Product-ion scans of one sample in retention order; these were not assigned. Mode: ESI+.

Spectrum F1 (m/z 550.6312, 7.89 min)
m/e:
195.0361; 371.0549; 389.0673; 550.6288
I:
100; 15; 4; 79

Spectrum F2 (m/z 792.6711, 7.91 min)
m/e:
184.0734; 264.2690; 604.6033; 612.6057; 630.6161; 643.5994; 766.6530; 784.5941; 792.6642
I:
9; 14; 8; 5; 3; 25; 25; 56; 100

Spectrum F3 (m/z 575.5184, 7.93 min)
m/e:
285.2436; 313.2760; 339.2890; 551.5051; 575.5126
I:
5; 25; 87; 100; 33

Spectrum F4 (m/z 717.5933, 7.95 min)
m/e:
321.2098; 339.2212; 617.5106; 633.4790; 693.5557; 717.5970
I:
5; 7; 16; 14; 100; 32

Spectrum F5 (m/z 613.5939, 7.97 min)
m/e:
313.2751; 314.2787; 339.2903; 340.2945; 578.5222; 596.5330; 602.5875
I:
27; 27; 25; 31; 100; 9; 5

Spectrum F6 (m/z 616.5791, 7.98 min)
m/e:
313.2735; 314.2776; 339.2912; 340.2939; 578.5228; 613.5591
I:
25; 28; 24; 35; 100; 12

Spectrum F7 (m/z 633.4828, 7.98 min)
m/e:
313.2721; 314.2772; 339.2893; 340.2935; 557.1619; 578.5209; 613.5634; 616.1779; 616.5630; 633.4839
I:
16; 20; 17; 21; 9; 100; 12; 41; 52; 61

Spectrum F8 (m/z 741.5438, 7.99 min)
m/e:
373.2000; 579.5340; 643.5283; 667.5286; 677.6076; 688.5881; 694.5573; 694.6404; 712.6436; 741.5432
I:
6; 31; 13; 4; 11; 5; 27; 5; 5; 100

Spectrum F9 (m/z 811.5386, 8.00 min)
m/e:
184.0737; 217.0185; 373.1979; 579.5369; 617.1787; 617.5118; 643.5245; 694.5566; 741.5420; 793.6738
I:
38; 11; 8; 13; 19; 25; 9; 19; 100; 12

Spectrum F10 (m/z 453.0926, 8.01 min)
m/e:
217.0185; 259.0656; 411.0487; 453.0928
I:
100; 54; 19; 13

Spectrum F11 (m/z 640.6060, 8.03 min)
m/e:
339.2905; 340.2939; 341.2965; 603.5355; 604.5400; 605.5421; 623.5494
I:
76; 62; 43; 44; 4; 100; 12

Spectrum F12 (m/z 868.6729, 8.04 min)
m/e:
184.0737; 339.2896; 340.2945; 341.2963; 603.5373; 605.5395; 623.5492; 640.5817; 810.6061; 868.6795
I:
11; 5; 8; 6; 2; 25; 2; 9; 5; 100

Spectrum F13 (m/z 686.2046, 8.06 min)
m/e:
355.0697; 357.0688; 361.0259; 429.0888; 430.0891; 431.0861; 603.5372; 621.5471; 659.5037; 686.2014
I:
4; 5; 5; 7; 5; 15; 6; 8; 14; 100

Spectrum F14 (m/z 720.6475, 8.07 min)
m/e:
321.2104; 339.2228; 369.3547; 370.3570; 431.0864; 579.5336; 658.9871; 659.4926; 660.5031; 686.2032
I:
15; 16; 22; 9; 8; 83; 8; 39; 13; 100

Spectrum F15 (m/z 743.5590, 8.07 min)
m/e:
369.3524; 375.2143; 579.5352; 660.4941; 686.1989; 719.5141; 719.5746; 720.5757; 720.6418; 743.5579
I:
3; 6; 15; 3; 6; 5; 13; 38; 3; 100

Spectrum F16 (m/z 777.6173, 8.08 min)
m/e:
184.0726; 375.2132; 720.5800; 743.5555; 777.6246
I:
7; 6; 16; 100; 92

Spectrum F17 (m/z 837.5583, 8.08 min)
m/e:
184.0733; 217.0179; 448.9919; 643.5273; 654.6146; 743.5574; 777.6331; 778.6028; 819.0433; 837.5557
I:
20; 14; 5; 46; 8; 42; 100; 17; 7; 16

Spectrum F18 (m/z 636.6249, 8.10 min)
m/e:
252.2700; 262.2548; 264.2704; 282.2812; 600.6124; 610.5909; 618.6201; 628.6036; 636.6299
I:
4; 12; 49; 7; 6; 6; 68; 100; 16

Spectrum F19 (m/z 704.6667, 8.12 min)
m/e:
650.6464; 668.5952; 668.6553; 704.6663
I:
34; 100; 54; 22

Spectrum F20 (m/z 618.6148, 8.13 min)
m/e:
250.2535; 252.2689; 264.2688; 282.2783; 600.6091; 618.6105
I:
4; 3; 40; 6; 7; 100

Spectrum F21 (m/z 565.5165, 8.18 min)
m/e:
195.0359; 310.9972; 329.0071; 371.0544; 419.3533; 475.4121; 548.5009; 565.5187
I:
15; 3; 7; 55; 4; 6; 3; 100

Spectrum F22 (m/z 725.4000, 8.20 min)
m/e:
282.2794; 300.2900; 565.5161; 604.6033; 605.5219; 622.6137; 640.6232; 665.0021; 725.3943
I:
5; 5; 5; 5; 26; 48; 100; 9; 60

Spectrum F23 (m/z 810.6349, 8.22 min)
m/e:
184.0734; 616.1767; 648.6310; 666.6404; 669.6179
I:
27; 23; 7; 15; 100

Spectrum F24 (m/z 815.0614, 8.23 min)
m/e:
184.0733; 427.0115; 445.0216; 603.0287; 616.1761; 621.0393; 669.6180; 797.0585; 810.6125; 815.0688
I:
23; 14; 15; 47; 12; 47; 46; 39; 100; 32

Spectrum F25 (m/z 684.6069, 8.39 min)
m/e:
339.2910; 341.3043; 605.5453; 635.4919; 637.6287; 655.6389; 681.5328; 681.5984; 681.6672; 684.6110
I:
6; 26; 23; 6; 37; 68; 8; 100; 17; 6

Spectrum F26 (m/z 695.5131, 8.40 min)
m/e:
295.1948; 313.2041; 323.2262; 341.2367; 580.5382; 635.4902; 655.6447; 681.6019; 684.6312; 695.5131
I:
7; 5; 11; 8; 11; 34; 11; 16; 4; 100

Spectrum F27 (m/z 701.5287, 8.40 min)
m/e:
313.2062; 341.2366; 619.5256; 635.4893; 636.4949; 681.5984; 695.5127; 696.5155; 696.6453; 701.5295
I:
6; 10; 100; 20; 24; 6; 40; 64; 11; 58

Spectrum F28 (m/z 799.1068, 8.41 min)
m/e:
217.0180; 341.3056; 411.0471; 415.3411; 605.0753; 607.5653; 619.5255; 681.6024; 716.6376; 799.0995
I:
57; 20; 100; 17; 37; 13; 21; 51; 22; 17

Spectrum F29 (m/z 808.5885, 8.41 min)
m/e:
184.0732; 217.0180; 411.0457; 587.0565; 605.0756; 619.5254; 681.6019; 716.6395; 799.0974; 808.5844
I:
11; 29; 43; 4; 11; 4; 11; 6; 5; 100

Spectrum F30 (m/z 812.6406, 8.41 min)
m/e:
184.0728; 217.0173; 411.0469; 605.0723; 625.5151; 632.6345; 671.6328; 749.5029; 794.6819; 808.5847
I:
30; 4; 12; 7; 5; 5; 15; 5; 10; 100

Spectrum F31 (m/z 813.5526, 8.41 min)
m/e:
184.0730; 217.0175; 619.5259; 671.6317; 672.6390; 794.6838; 795.6891; 808.5779; 813.5580
I:
27; 64; 77; 16; 5; 6; 4; 33; 100

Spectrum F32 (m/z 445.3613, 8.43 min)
m/e:
163.1111; 165.0919; 177.0894; 191.1065; 195.0358; 289.2870; 329.0127; 371.0534; 429.2141; 429.3747
I:
6; 21; 5; 5; 86; 5; 4; 24; 4; 100

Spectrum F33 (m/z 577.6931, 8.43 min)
m/e:
195.0362; 268.9509; 310.9978; 329.0074; 371.0547; 565.0863
I:
34; 4; 7; 16; 100; 7

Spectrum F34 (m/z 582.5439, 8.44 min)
m/e:
195.0368; 310.9974; 329.0067; 353.0458; 371.0541; 429.3733; 565.0819; 577.5182; 582.5433
I:
7; 3; 6; 2; 37; 2; 3; 14; 100

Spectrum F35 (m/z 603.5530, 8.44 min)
m/e:
371.0531; 577.5154; 582.5435; 603.5526
I:
18; 9; 98; 100

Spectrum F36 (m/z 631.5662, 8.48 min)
m/e:
252.2682; 264.2688; 265.2721; 282.2776; 283.2856; 600.6129; 605.5511; 612.6053; 613.6116
I:
9; 91; 27; 13; 5; 7; 100; 16; 10

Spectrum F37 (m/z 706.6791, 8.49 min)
m/e:
59.0622; 339.2873; 630.6197; 631.5689; 645.5428; 671.5559; 671.6139; 680.5823; 680.6521; 706.6841
I:
10; 7; 17; 17; 19; 70; 100; 11; 11; 44

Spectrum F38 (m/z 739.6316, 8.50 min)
m/e:
359.2195; 727.5641; 739.6338
I:
14; 100; 17

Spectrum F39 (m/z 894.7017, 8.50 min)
m/e:
184.0727; 359.2196; 370.3535; 727.5640; 739.5701; 739.6308; 894.6957
I:
13; 5; 3; 61; 7; 18; 100

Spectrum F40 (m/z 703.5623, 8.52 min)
m/e:
335.2200; 369.3506; 607.5559; 645.5441; 656.1716; 663.5710; 687.5707; 698.4869; 698.6068; 703.5638
I:
7; 14; 2; 2; 2; 2; 4; 1; 19; 100

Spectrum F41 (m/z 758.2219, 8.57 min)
m/e:
184.0729; 281.0510; 299.0620; 355.0701; 359.0286; 415.0368; 429.0885; 503.1061; 743.5540; 758.2224
I:
7; 8; 8; 5; 4; 5; 8; 13; 22; 100

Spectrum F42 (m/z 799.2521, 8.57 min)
m/e:
217.0177; 411.0469; 587.0541; 605.0748; 758.2224; 758.5696; 781.0811; 799.2485
I:
54; 100; 16; 37; 35; 12; 8; 11

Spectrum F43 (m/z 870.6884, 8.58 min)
m/e:
184.0731; 217.0182; 411.0454; 587.0538; 605.0748; 781.0817; 799.1033; 799.2430; 870.6954
I:
14; 6; 14; 3; 6; 2; 3; 2; 100

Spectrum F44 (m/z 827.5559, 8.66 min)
m/e:
217.0176; 357.2038; 593.5498; 633.5391; 726.5518; 726.7082
I:
11; 5; 18; 13; 100; 30

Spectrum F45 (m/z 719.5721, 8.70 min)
m/e:
579.5334; 650.6445; 658.6091; 668.6529; 694.5365; 694.5818; 694.6800; 719.5743
I:
100; 9; 12; 13; 14; 5; 35; 47

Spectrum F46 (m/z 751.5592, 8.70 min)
m/e:
370.3549; 383.2190; 579.5311; 650.6503; 658.6126; 668.6486; 694.5337; 694.6842; 719.5793; 751.5611
I:
2; 6; 27; 2; 4; 3; 3; 10; 39; 100

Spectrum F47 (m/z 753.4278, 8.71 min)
m/e:
383.2190; 579.5328; 719.5773; 751.5599; 753.4292
I:
6; 8; 13; 100; 9

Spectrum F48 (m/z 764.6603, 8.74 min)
m/e:
59.0633; 184.0727; 185.0750; 369.3504; 579.5332; 647.5500; 723.5450; 727.5610; 761.1798; 762.2199
I:
49; 13; 5; 8; 100; 7; 18; 78; 6; 6

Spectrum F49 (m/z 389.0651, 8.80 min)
m/e:
116.9685; 134.9784; 195.0359; 343.3120; 371.0537; 389.0648
I:
17; 5; 100; 8; 27; 9

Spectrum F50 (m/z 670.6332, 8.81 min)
m/e:
610.5725; 663.5297; 670.6303
I:
43; 100; 10

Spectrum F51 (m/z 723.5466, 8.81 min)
m/e:
323.2251; 341.2350; 610.5741; 663.5245; 670.6316; 723.5421
I:
18; 12; 13; 68; 5; 100

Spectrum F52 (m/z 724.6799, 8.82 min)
m/e:
100.1132; 323.2249; 324.2287; 341.2348; 379.2520; 610.5731; 663.5231; 664.5242; 670.6298; 724.6805
I:
10; 34; 9; 52; 7; 9; 100; 39; 6; 19

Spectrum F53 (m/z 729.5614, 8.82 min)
m/e:
323.2256; 341.2375; 342.2390; 647.5573; 663.5272; 664.5242; 723.5432; 724.5423; 724.6863; 729.5677
I:
12; 29; 13; 67; 35; 39; 49; 100; 10; 69

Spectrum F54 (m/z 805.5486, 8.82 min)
m/e:
341.2369; 647.5583; 663.5244; 664.5215; 723.5417; 724.5454; 724.6911; 729.5687; 745.5275; 805.5477
I:
11; 100; 31; 29; 42; 63; 6; 90; 36; 23

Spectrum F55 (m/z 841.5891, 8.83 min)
m/e:
184.0730; 217.0174; 647.5559; 729.5667; 746.5283; 806.5621; 841.5837
I:
9; 54; 78; 5; 11; 100; 73

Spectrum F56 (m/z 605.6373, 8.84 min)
m/e:
195.0362; 268.9480; 310.9973; 329.0070; 353.0440; 371.0547; 565.0807
I:
47; 6; 10; 21; 6; 100; 5

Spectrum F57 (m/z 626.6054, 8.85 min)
m/e:
341.3053; 342.3090; 608.5679; 610.5750
I:
11; 12; 100; 28

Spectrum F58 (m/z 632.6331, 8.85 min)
m/e:
252.2687; 264.2690; 282.2794; 602.6240; 608.5690; 614.6230; 632.6293
I:
4; 41; 7; 3; 3; 11; 100

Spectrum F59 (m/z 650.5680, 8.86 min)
m/e:
252.2686; 264.2692; 282.2796; 614.6223; 632.6322; 650.5682
I:
5; 46; 8; 14; 100; 36

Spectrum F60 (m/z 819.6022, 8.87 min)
m/e:
184.0736; 195.0358; 616.1737; 672.6315; 786.5954; 810.5994; 819.6012
I:
18; 22; 6; 5; 23; 100; 5

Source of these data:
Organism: Mus musculus
Method: QTOF positive mode
Material: plasma
Treatment: Mediterranean diet (maternal)
Time: 10.1 months of age
Data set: Metabolomics Workbench ST000779 - GNPS - Lipidomics pilot project for mice exposure to bisphenol A and high fat diets
Keywords: Metabolomics Workbench, ST000779, MS analysis
